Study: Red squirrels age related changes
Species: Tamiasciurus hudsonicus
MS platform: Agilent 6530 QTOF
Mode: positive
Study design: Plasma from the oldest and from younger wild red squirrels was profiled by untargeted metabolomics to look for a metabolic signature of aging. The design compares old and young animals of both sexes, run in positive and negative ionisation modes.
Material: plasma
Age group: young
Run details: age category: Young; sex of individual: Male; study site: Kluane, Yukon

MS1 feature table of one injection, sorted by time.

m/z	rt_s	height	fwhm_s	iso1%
230.138	123	2.2e3	7	-
203.054	124	3.7e3	32	-
174.112	124	3.5e3	9	-
139.038	128	5.7e3	9	-
99.044	128	2.2e3	10	-
147.070	128	2.6e3	4	-
142.965	131	3.0e3	48	-
144.065	133	1.3e4	6	-
166.048	133	3.6e3	5	-
94.065	134	3.7e3	8	11
136.075	134	3.6e3	9	-
84.960	135	5.5e3	48	-
289.091	135	2.5e3	15	-
163.087	135	2.4e3	8	-
110.009	137	2.6e3	48	-
101.060	138	6.6e3	8	-
141.053	138	3.7e3	7	-
153.063	138	3.9e3	4	-
322.122	139	4.4e3	7	20
215.089	140	3.8e3	12	-
151.096	140	3.8e3	10	-
130.007	140	2.1e3	48	-
194.117	143	2.6e3	20	-
279.101	145	2.7e3	6	-
172.977	146	8.2e3	48	-
116.029	146	2.2e3	37	-
247.130	147	2.8e3	5	-
182.985	147	5.3e3	49	-
126.974	147	3.1e3	47	-
157.969	150	4.0e3	7	-
97.938	152	2.2e3	6	-
247.095	153	4.2e3	5	17
331.132	154	2.5e3	6	-
131.017	155	1.3e4	7	12
103.023	155	4.5e3	6	13
100.082	155	3.9e3	7	-
298.082	156	3.8e3	5	20
239.047	156	3.5e3	6	-
309.147	156	3.0e3	4	-
182.951	156	3.9e3	6	-
86.096	161	2.5e3	19	-
132.101	162	4.7e3	55	-
230.096	164	2.6e3	13	-
118.086	165	5.1e3	59	-
202.143	165	3.9e3	7	20
203.076	165	2.5e3	6	-
203.070	165	2.9e3	5	-
172.977	166	9.5e3	61	-
298.115	166	2.7e3	8	-
309.181	166	7.4e3	5	20
152.057	166	2.2e3	4	-
142.966	167	3.1e3	8	-
143.034	168	2.4e3	18	-
265.081	170	2.5e3	5	-
127.051	170	4.4e3	9	-
137.047	171	4.0e3	7	-
158.003	172	4.6e3	28	-
126.975	172	3.8e3	125	-
157.083	172	2.8e3	9	-
116.029	173	2.5e3	39	-
247.025	174	9.9e3	10	10
225.044	174	3.3e3	7	-
276.181	176	3.7e3	9	18
126.976	176	3.0e3	8	-
174.052	177	5.8e3	6	-
134.058	178	5.3e3	6	-
207.088	179	5.4e3	11	20
185.077	180	4.8e3	7	-
140.070	182	2.2e3	9	-
180.064	183	9.7e3	9	13
158.081	183	6.6e3	8	-
97.969	183	3.3e3	62	-
141.053	184	2.9e3	13	-
146.117	184	2.8e3	8	-
202.144	185	6.7e3	7	18
253.095	186	2.1e3	8	-
158.009	190	4.4e3	5	-
171.065	190	3.1e3	4	-
182.985	191	5.6e3	56	-
171.062	191	3.0e3	7	-
200.073	193	3.0e3	7	-
140.052	193	2.3e3	10	-
146.117	196	2.8e3	6	-
144.102	198	8.6e3	7	-
166.084	199	1.4e4	7	11
143.036	199	2.4e3	44	-
194.117	200	2.6e3	42	-
129.537	202	3.9e3	7	-
150.052	202	3.0e3	9	-
461.209	203	4.2e3	4	23
216.067	204	3.2e3	6	-
194.106	204	2.3e3	4	-
291.098	205	2.8e3	5	18
142.965	208	3.1e3	59	-
158.003	208	4.7e3	130	-
261.102	210	2.2e3	7	-
157.084	212	1.4e4	6	10
146.117	213	5.8e3	6	15
100.112	214	2.2e3	5	-
311.161	216	3.7e3	4	-
